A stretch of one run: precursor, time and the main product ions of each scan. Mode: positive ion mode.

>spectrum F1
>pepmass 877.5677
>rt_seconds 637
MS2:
(860.777,0.046)
(604.538,1.000)
(603.535,0.828)
(580.538,0.411)
(579.534,0.413)
(578.522,0.907)
(577.518,0.825)
(576.507,0.518)
(575.503,0.468)

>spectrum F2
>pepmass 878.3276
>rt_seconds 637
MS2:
(860.777,0.040)
(604.538,1.000)
(603.534,0.438)
(580.537,0.419)
(579.534,0.248)
(578.522,0.895)
(577.518,0.443)
(576.507,0.511)
(575.503,0.254)

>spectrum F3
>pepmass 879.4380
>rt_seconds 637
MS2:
(877.797,0.053)
(861.772,0.036)
(607.548,0.031)
(606.544,0.112)
(605.541,1.000)
(604.537,0.835)
(603.532,0.200)
(582.541,0.051)
(581.542,0.363)
(580.537,0.478)
(579.526,0.856)
(578.522,0.840)
(577.511,0.682)
(576.505,0.460)
(575.499,0.129)

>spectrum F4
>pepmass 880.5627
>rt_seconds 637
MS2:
(862.780,0.047)
(607.561,0.104)
(607.541,0.206)
(606.573,0.166)
(606.540,0.978)
(605.541,1.000)
(604.544,0.460)
(603.649,0.053)
(603.529,0.092)
(583.544,0.216)
(582.541,0.397)
(582.055,0.039)
(581.541,0.732)
(580.531,0.937)
(579.529,0.958)
(578.521,0.914)
(577.513,0.677)
(576.550,0.052)
(576.502,0.241)
(575.494,0.052)
(549.481,0.050)
(264.241,0.044)

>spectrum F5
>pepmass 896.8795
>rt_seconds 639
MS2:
(896.873,0.140)
(879.743,0.286)
(603.534,0.034)
(601.514,0.053)
(599.503,1.000)
(597.486,0.051)
(591.533,0.055)
(575.502,0.060)
(262.252,0.032)

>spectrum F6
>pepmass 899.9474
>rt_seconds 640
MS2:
(882.761,0.431)
(864.750,0.037)
(604.537,0.031)
(602.521,1.000)
(601.517,0.532)
(600.507,0.620)
(599.502,0.315)

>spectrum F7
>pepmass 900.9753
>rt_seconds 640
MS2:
(883.771,0.242)
(865.761,0.032)
(603.532,0.747)
(602.522,0.115)
(601.518,1.000)
(600.506,0.065)
(599.503,0.135)

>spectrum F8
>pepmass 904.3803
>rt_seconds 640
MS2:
(886.791,0.123)
(630.552,0.043)
(606.553,0.628)
(605.549,0.315)
(604.537,1.000)
(603.534,0.518)
(602.522,0.722)
(601.518,0.353)

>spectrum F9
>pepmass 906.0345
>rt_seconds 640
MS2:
(902.954,0.030)
(888.802,0.216)
(870.788,0.031)
(632.563,0.053)
(631.560,0.045)
(608.560,0.457)
(607.557,0.561)
(606.547,1.000)
(605.541,0.971)
(604.534,0.967)
(603.527,0.757)
(602.522,0.361)
(601.520,0.082)
(576.505,0.036)

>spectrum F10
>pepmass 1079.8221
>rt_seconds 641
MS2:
(1079.819,0.648)
(195.036,1.000)
(116.967,0.067)

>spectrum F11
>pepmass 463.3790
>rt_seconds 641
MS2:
(463.382,1.000)
(446.385,0.041)
(445.371,0.329)
(430.088,0.080)
(409.344,0.058)
(403.364,0.074)
(403.350,0.178)
(385.981,0.094)
(385.345,0.057)
(380.222,0.075)
(197.079,0.027)
(195.035,0.081)
(177.093,0.051)
(167.069,0.184)
(151.151,0.035)
(137.057,0.045)
(127.050,0.022)
(127.038,0.049)
(125.061,0.054)
(116.968,0.021)
(95.089,0.112)
(71.091,0.049)

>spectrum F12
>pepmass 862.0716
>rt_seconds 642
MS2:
(844.778,0.445)
(604.531,0.160)
(603.524,0.160)
(602.521,1.000)
(601.519,0.358)
(590.557,0.237)
(589.557,0.096)
(588.545,0.508)
(588.505,0.152)
(587.539,0.283)
(578.518,0.116)
(577.512,0.090)
(576.504,0.336)
(575.505,0.176)
(564.541,0.639)
(564.507,0.696)
(563.536,0.318)
(563.506,0.341)
(562.527,0.386)
(562.491,0.856)
(561.526,0.167)
(561.490,0.331)

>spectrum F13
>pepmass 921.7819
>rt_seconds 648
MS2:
(921.779,1.000)
(918.842,0.018)
(904.742,0.021)
(746.602,0.024)
(633.584,0.020)
(624.507,0.033)
(606.555,0.026)
(605.548,0.382)
(604.533,0.017)
(600.503,0.045)
(599.501,0.037)
(579.531,0.367)
(579.416,0.023)
(578.521,0.038)
(577.517,0.371)
(576.508,0.024)
(551.500,0.022)
(549.490,0.019)
(313.275,0.024)
(267.268,0.036)
(265.252,0.045)
(239.237,0.039)

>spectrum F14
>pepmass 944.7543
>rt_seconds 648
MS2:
(944.755,1.000)
(927.824,0.068)
(893.724,0.103)
(875.709,0.046)
(779.620,0.033)
(769.600,0.063)
(647.591,0.105)
(646.582,0.074)
(645.579,0.078)
(644.564,0.026)
(631.547,0.023)
(629.549,0.033)
(629.477,0.030)
(628.532,0.021)
(617.545,0.020)
(613.483,0.159)
(601.511,0.042)
(600.507,0.046)
(599.504,0.172)
(515.410,0.021)
(491.376,0.040)
(337.271,0.020)

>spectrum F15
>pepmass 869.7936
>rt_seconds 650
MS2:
(869.791,1.000)
(867.016,0.022)
(852.709,0.023)
(851.719,0.029)
(629.545,0.023)
(627.531,0.027)
(613.554,0.083)
(613.479,0.124)
(600.499,0.023)
(596.554,0.038)
(595.551,0.039)
(589.484,0.074)
(587.476,0.031)
(582.539,0.033)
(581.535,0.023)
(575.497,0.039)
(567.522,0.031)
(557.465,0.021)
(537.523,0.084)
(529.495,0.022)
(315.270,0.029)
(277.213,0.026)

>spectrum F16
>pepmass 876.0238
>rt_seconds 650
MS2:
(873.013,0.034)
(858.761,0.196)
(604.536,0.067)
(603.533,0.036)
(602.522,1.000)
(601.518,0.469)
(578.521,0.841)
(577.518,0.470)
(576.506,0.949)
(575.503,0.493)
(263.236,0.033)

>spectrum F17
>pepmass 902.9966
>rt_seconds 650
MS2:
(885.785,0.137)
(629.547,0.037)
(605.546,0.400)
(604.538,0.131)
(603.532,1.000)
(602.522,0.193)
(601.518,0.378)

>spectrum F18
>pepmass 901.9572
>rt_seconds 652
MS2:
(898.943,0.038)
(884.777,0.311)
(866.767,0.040)
(604.537,0.703)
(603.534,0.457)
(602.522,1.000)
(601.518,0.640)
(600.507,0.137)
(599.504,0.066)

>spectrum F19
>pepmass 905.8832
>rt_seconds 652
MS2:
(902.962,0.065)
(888.810,0.108)
(632.569,0.282)
(631.566,0.136)
(608.568,0.493)
(607.566,0.360)
(606.552,0.835)
(605.549,0.651)
(604.538,1.000)
(603.534,0.722)
(578.522,0.069)
(577.519,0.040)
(576.507,0.207)
(575.503,0.126)
(265.253,0.035)
(263.237,0.039)

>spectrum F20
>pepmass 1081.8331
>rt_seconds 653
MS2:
(1081.832,1.000)
(956.848,0.034)
(939.833,0.119)
(887.769,0.060)
(683.588,0.086)
(661.623,0.033)
(659.596,0.816)
(657.580,0.740)
(655.569,0.089)
(633.569,0.040)
(631.565,0.158)
(629.555,0.411)
(627.531,0.039)
(605.544,0.042)
(603.535,0.198)
(601.518,0.654)
(599.502,0.139)
(575.508,0.069)
(573.494,0.056)
(265.256,0.034)
(195.036,0.836)
(116.970,0.073)

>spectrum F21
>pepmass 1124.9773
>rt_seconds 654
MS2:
(1124.981,1.000)
(1107.955,0.018)
(879.741,0.030)
(853.729,0.052)
(851.714,0.253)
(833.700,0.012)
(827.715,0.105)
(825.697,0.119)
(603.534,0.052)
(601.519,0.140)
(599.503,0.064)
(597.488,0.020)
(577.520,0.045)
(575.502,0.075)
(573.487,0.034)
(571.473,0.069)
(569.458,0.034)
(551.504,0.011)
(549.488,0.021)
(547.473,0.033)
(545.456,0.027)
(233.192,0.014)

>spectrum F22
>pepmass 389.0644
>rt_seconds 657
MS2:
(389.066,0.047)
(371.056,0.158)
(195.037,1.000)
(134.979,0.047)
(116.969,0.366)

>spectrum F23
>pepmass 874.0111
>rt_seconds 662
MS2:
(871.002,0.032)
(856.746,0.444)
(838.734,0.044)
(602.521,0.155)
(601.518,0.073)
(600.506,0.708)
(599.503,0.338)
(578.520,0.048)
(577.517,0.032)
(576.506,1.000)
(575.503,0.605)
(574.490,0.163)
(573.487,0.085)
(263.237,0.042)

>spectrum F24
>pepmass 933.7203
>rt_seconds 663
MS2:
(933.712,0.038)
(930.897,0.048)
(916.840,0.080)
(660.601,0.171)
(659.596,0.081)
(636.600,0.221)
(635.598,0.124)
(634.584,1.000)
(633.581,0.657)
(632.569,0.540)
(631.566,0.307)
(606.553,0.374)
(605.550,0.233)
(604.538,0.611)
(603.534,0.407)
(578.521,0.052)
(577.519,0.038)
(576.506,0.090)
(575.502,0.062)

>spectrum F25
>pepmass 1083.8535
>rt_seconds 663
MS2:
(1080.518,0.040)
(958.866,0.064)
(941.847,0.054)
(889.803,0.069)
(889.764,0.079)
(713.651,0.069)
(687.621,0.136)
(685.612,0.665)
(661.611,0.912)
(659.596,1.000)
(657.581,0.271)
(633.583,0.048)
(631.566,0.353)
(629.546,0.144)
(605.544,0.043)
(603.532,0.546)
(601.516,0.363)
(577.512,0.106)
(575.501,0.635)
(265.253,0.054)
(195.035,0.589)
(116.968,0.055)

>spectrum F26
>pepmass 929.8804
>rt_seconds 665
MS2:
(912.808,0.467)
(902.721,0.033)
(894.801,0.059)
(656.565,0.040)
(632.568,0.785)
(631.563,0.377)
(630.554,1.000)
(629.548,0.573)
(628.538,0.158)
(627.534,0.061)
(614.487,0.031)
(606.556,0.054)
(605.545,0.235)
(604.535,0.364)
(603.533,0.448)
(602.523,0.774)
(601.516,0.559)
(600.507,0.118)
(599.502,0.059)
(580.538,0.036)
(339.291,0.037)
(265.254,0.046)

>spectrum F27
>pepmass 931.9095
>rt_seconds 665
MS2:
(914.822,0.157)
(896.740,0.058)
(880.744,0.048)
(634.582,0.307)
(633.576,0.213)
(632.567,1.000)
(631.563,0.510)
(630.551,0.223)
(629.548,0.118)
(606.551,0.071)
(605.549,0.051)
(604.536,0.522)
(603.531,0.350)
(602.522,0.290)
(601.517,0.144)

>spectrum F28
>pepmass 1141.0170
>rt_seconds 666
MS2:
(1141.008,1.000)
(1123.992,0.026)
(967.863,0.040)
(881.760,0.029)
(869.765,0.037)
(867.745,0.257)
(855.743,0.027)
(853.724,0.057)
(843.741,0.068)
(841.729,0.119)
(687.625,0.243)
(685.613,0.234)
(603.533,0.071)
(601.520,0.268)
(599.504,0.081)
(589.515,0.043)
(587.503,0.075)
(585.488,0.053)
(577.514,0.024)
(575.504,0.039)
(573.488,0.046)
(561.484,0.020)

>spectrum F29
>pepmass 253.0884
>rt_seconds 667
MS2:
(253.090,0.076)
(195.037,1.000)
(152.990,0.034)
(134.979,0.068)
(116.969,0.894)
(114.954,0.037)
(59.064,0.483)

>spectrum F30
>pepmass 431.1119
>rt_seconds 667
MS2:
(431.114,0.057)
(237.084,1.000)
(195.036,0.704)
(165.093,0.052)
(134.980,0.041)
(116.969,0.218)

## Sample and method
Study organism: Homo sapiens/Rattus norvegicus
Run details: method: QTOF positive mode
Dataset: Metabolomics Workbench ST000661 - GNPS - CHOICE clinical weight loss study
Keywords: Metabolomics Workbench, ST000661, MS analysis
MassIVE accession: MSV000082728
